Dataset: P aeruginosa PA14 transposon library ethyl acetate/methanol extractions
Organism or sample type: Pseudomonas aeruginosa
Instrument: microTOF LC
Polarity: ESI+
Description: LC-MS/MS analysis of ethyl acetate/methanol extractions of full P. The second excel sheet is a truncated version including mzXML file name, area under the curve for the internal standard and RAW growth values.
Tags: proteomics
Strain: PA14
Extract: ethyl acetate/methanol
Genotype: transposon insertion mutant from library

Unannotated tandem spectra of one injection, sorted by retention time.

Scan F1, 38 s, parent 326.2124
70.0712|7
71.0701|7
83.0579|8
86.0962|15
110.0629|9
114.0370|9
115.0398|7
132.0481|6
141.1054|6
146.0249|6
147.1197|7
178.0350|6
183.1519|9
191.0393|7
211.1457|8
212.1565|10
213.1239|100
214.1319|13
223.1397|9
229.1596|11
239.1079|6
324.1202|7

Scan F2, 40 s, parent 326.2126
70.0687|17
86.0930|13
101.0341|7
107.0542|7
116.0674|21
140.0697|8
146.0314|11
159.0694|10
172.0448|23
174.0429|12
176.0839|8
180.0737|8
190.0333|22
191.0302|10
196.1119|8
212.0912|9
213.1241|100
214.1333|25
221.0779|9
238.1131|10
241.0830|9
253.1672|8

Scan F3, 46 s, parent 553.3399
72.0784|8
102.0554|8
136.0793|9
147.0768|16
148.0771|8
156.1134|8
169.1358|13
180.0819|10
183.1487|17
195.0777|9
196.0672|9
203.0974|15
211.1429|17
212.1122|7
229.1570|32
235.1322|9
244.1302|100
323.1564|9
326.2084|15
360.1516|7
440.2589|7
551.2326|9

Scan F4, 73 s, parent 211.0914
100.9953|12
118.0463|6
154.0885|10
164.1299|8
166.0628|11
167.9409|6
168.0685|89
169.0660|27
182.0848|7
183.0937|14
184.0914|17
196.0618|34
197.0764|8
211.0891|100

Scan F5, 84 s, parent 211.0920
110.0689|6
117.0648|4
118.0531|5
136.0770|4
154.0725|6
163.0210|5
167.0499|5
168.0662|100
169.0705|7
181.0748|13
182.0930|5
183.0914|52
184.0941|9
193.0780|6
196.0633|58
197.0656|12

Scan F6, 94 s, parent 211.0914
85.0327|5
95.0636|5
138.1222|5
155.1508|6
167.0584|5
168.0685|100
169.0725|27
181.0721|6
182.0801|6
183.0912|53
184.0897|12
187.0420|4
192.0666|7
193.0791|5
196.0639|40
197.0673|23
198.0801|5

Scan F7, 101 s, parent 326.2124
70.0631|8
84.0890|4
86.0999|12
94.0656|5
116.0671|9
130.0699|4
144.0503|5
146.0283|12
184.1588|7
187.1030|8
190.0354|5
197.0676|7
211.1500|7
213.1236|100
214.1212|21
215.1411|4
224.0156|6
238.0435|8

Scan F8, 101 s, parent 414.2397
70.0631|9
144.1192|11
147.0761|13
156.0731|8
168.0650|8
173.1457|10
187.1466|9
196.0845|8
197.1302|10
199.1131|8
203.0975|9
205.0665|9
212.0998|9
213.1252|39
223.1387|8
227.1032|16
230.1298|10
244.1326|100
245.1348|10
246.1364|8
272.0989|9
309.7865|10

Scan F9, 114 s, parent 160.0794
77.0421|10
84.9622|4
95.0512|6
104.0546|4
105.0482|7
116.0534|4
117.0552|23
118.0655|9
131.0791|6
158.0704|4
160.0766|100

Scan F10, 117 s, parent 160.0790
91.0548|6
104.0483|6
116.0536|7
117.0583|21
118.0645|6
130.0684|17
132.0551|5
142.0683|6
145.0699|5
158.0626|8
160.0774|100

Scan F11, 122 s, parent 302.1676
70.0663|56
84.0478|15
98.0594|27
101.0724|13
118.0674|13
119.0502|24
130.0520|37
136.0758|100
137.0756|15
139.1208|17
147.0739|26
167.1174|15
169.1353|57
197.1282|47
198.1343|19
215.1188|16
227.1022|59
228.1015|22
233.1306|83
244.1340|18
245.1349|14
261.1260|15

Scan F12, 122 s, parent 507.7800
110.0729|24
155.0897|13
181.1012|12
191.0819|36
208.1130|22
209.0953|14
217.1208|100
235.1189|15
237.1181|18
246.1196|15
266.1277|45
314.1723|79
315.1821|10
328.1837|14
328.6839|12
337.1915|14
345.1705|29
346.1566|22
363.1782|49
473.2210|14
474.2088|37
476.2619|9

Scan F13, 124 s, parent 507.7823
70.0647|16
110.0730|31
155.0941|22
180.1138|12
181.1010|21
191.0805|26
208.1124|15
217.1199|100
218.1221|13
235.1195|14
237.1197|25
246.1275|19
266.1286|49
314.1729|78
315.1788|12
328.6844|14
345.1675|35
346.1530|33
363.1781|51
446.2124|14
473.2277|20
474.2065|29

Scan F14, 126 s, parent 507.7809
110.0731|15
155.0917|14
191.0833|18
195.1159|11
208.1103|22
213.1280|12
217.1199|100
218.1204|17
237.1241|16
266.1254|39
314.1747|80
315.1770|19
327.1590|16
328.1602|16
345.1707|14
346.1549|37
363.1790|36
446.2181|17
473.2208|19
474.2121|43
475.2079|17
476.2615|12

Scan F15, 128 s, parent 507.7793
155.0905|13
166.0683|12
183.1579|15
188.0755|13
201.1343|13
212.1005|16
213.1226|12
217.1238|100
235.1208|17
266.1275|26
274.1444|14
314.1766|18
328.1786|18
345.1777|29
363.1734|16
376.1423|13
404.2118|13
445.2265|15
473.2363|24
474.2104|30
475.2022|12
491.2427|17

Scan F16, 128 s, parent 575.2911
70.0661|10
120.0821|23
126.0529|11
198.1262|20
212.1476|8
214.1298|10
216.1012|13
217.1321|86
218.1417|9
226.1228|54
229.1570|10
244.1288|12
245.1336|57
304.2000|16
314.1304|9
331.1636|38
332.1675|14
428.2160|100
429.2162|14
447.2543|14
530.2982|14
560.3563|9

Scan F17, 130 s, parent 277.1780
70.0662|32
72.0821|10
84.0439|30
86.0960|50
98.0612|31
100.0756|16
115.0878|8
130.0501|24
137.0780|8
142.1170|8
147.0770|32
165.1377|8
169.1357|29
181.1361|8
183.1501|100
194.1254|8
198.1142|7
211.1447|79
212.1505|17
227.1091|21
244.1362|21
264.2156|12

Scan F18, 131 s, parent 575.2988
115.0878|11
120.0840|23
138.0556|9
198.1223|13
213.1235|9
215.1383|9
216.0981|10
217.1351|79
218.1413|22
226.1233|32
234.1098|36
245.1283|45
246.1310|12
249.1070|12
331.1636|40
332.1679|12
342.1830|11
428.2188|100
429.2137|23
430.2014|14
447.2644|15
530.2943|9

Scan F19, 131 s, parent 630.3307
70.0651|6
129.1033|6
147.0782|21
171.1458|4
227.1012|6
229.1473|5
240.1329|19
244.1322|100
245.1281|11
259.0950|4
260.1015|4
284.1396|5
329.1705|7
337.1950|7
369.1906|8
376.7186|5
387.2075|6
391.1961|6
415.2233|7
419.1890|6
484.2499|11
630.3251|8

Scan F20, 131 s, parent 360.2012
70.0689|13
104.0577|7
120.0882|11
124.0357|10
174.0854|6
181.0984|10
183.0802|9
183.1539|13
184.0734|7
201.1262|9
211.1459|8
217.1411|19
218.1406|7
222.9972|6
229.1554|100
230.1598|18
231.1733|6
243.1821|10
247.1177|21
263.1371|10
304.1927|6
343.1557|6

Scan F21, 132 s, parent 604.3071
116.0731|13
136.0772|47
169.1355|64
170.1370|9
197.1292|52
227.1048|55
228.1076|9
229.1197|12
233.1294|65
234.1358|9
245.1162|17
261.1256|82
326.1737|100
327.1750|10
342.1857|10
344.1835|8
360.1931|42
361.1950|8
441.2346|30
461.2405|18
489.2348|53
490.2379|11

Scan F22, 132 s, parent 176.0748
79.0412|5
95.0475|5
103.0539|9
108.0789|5
120.0427|8
121.0494|6
130.0659|22
131.0689|7
146.0544|5
158.0692|10
159.0690|100
160.0733|20
174.0946|23

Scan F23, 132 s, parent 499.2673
70.0633|15
156.0894|15
181.0981|24
191.0809|52
197.0592|16
208.1089|22
209.0959|30
217.1206|100
229.1585|23
261.1195|17
272.1417|16
297.1620|20
302.1564|20
314.1737|50
318.1567|20
346.1539|35
347.1610|26
363.1735|40
364.1790|14
446.2050|27
474.2222|66
475.2178|24

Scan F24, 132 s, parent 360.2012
70.0668|6
98.0563|6
120.0846|4
181.1040|5
183.1510|6
201.1091|6
213.1331|4
217.1320|10
229.1559|100
230.1571|30
239.1469|7
263.1406|11

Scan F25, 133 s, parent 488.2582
86.0942|16
120.0827|43
147.0759|27
181.1003|10
183.1489|14
211.1486|21
213.1298|20
217.1346|66
226.1200|11
227.1121|24
229.1206|13
233.1326|15
244.1312|100
245.1271|60
261.1250|17
279.1418|12
287.0845|12
292.0852|12
341.1838|88
342.1868|19
409.2497|11
413.1534|12

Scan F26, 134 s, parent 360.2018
70.0649|6
104.0529|12
181.0972|4
183.1492|5
201.1113|6
229.1570|100
230.1602|10
263.1418|6

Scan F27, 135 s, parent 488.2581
103.0363|6
120.0810|17
126.0555|6
130.0500|12
136.0747|14
147.0772|18
195.1040|9
211.1499|14
217.1335|46
218.1434|8
227.1050|8
228.0985|6
233.1317|19
244.1293|100
245.1302|43
245.7867|7
246.1243|16
261.1262|17
269.1420|6
341.1801|60
342.1800|12
434.0771|6

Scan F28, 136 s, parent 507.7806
70.0647|20
110.0715|17
155.0952|18
159.0899|24
199.1025|18
217.1208|100
235.1187|19
237.1170|19
245.1331|18
263.1418|17
266.1240|38
300.1433|19
314.1740|46
315.1703|31
328.1891|22
345.1651|26
346.1513|26
363.1798|26
473.2293|20
474.2081|41
476.2635|18
491.2400|28

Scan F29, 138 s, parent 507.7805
110.0761|25
116.0743|13
155.0891|16
191.0784|19
209.0959|21
217.1217|100
218.1256|13
227.1024|13
237.1185|22
246.1172|13
249.1128|11
266.1273|22
300.1428|16
314.1708|49
337.1910|18
342.6768|13
345.1707|21
346.1528|14
363.1770|50
446.2212|19
474.2124|34
491.2332|13

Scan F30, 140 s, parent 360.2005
70.0677|17
84.0427|7
86.0984|10
104.0531|17
116.0746|15
120.0811|17
129.1055|7
132.0995|6
155.1496|8
183.1491|10
199.1137|7
201.1178|9
213.1262|33
217.1364|14
229.1583|100
230.1620|30
248.1183|8
265.1218|9
291.1825|7
292.1514|6
327.2035|6
354.1413|7
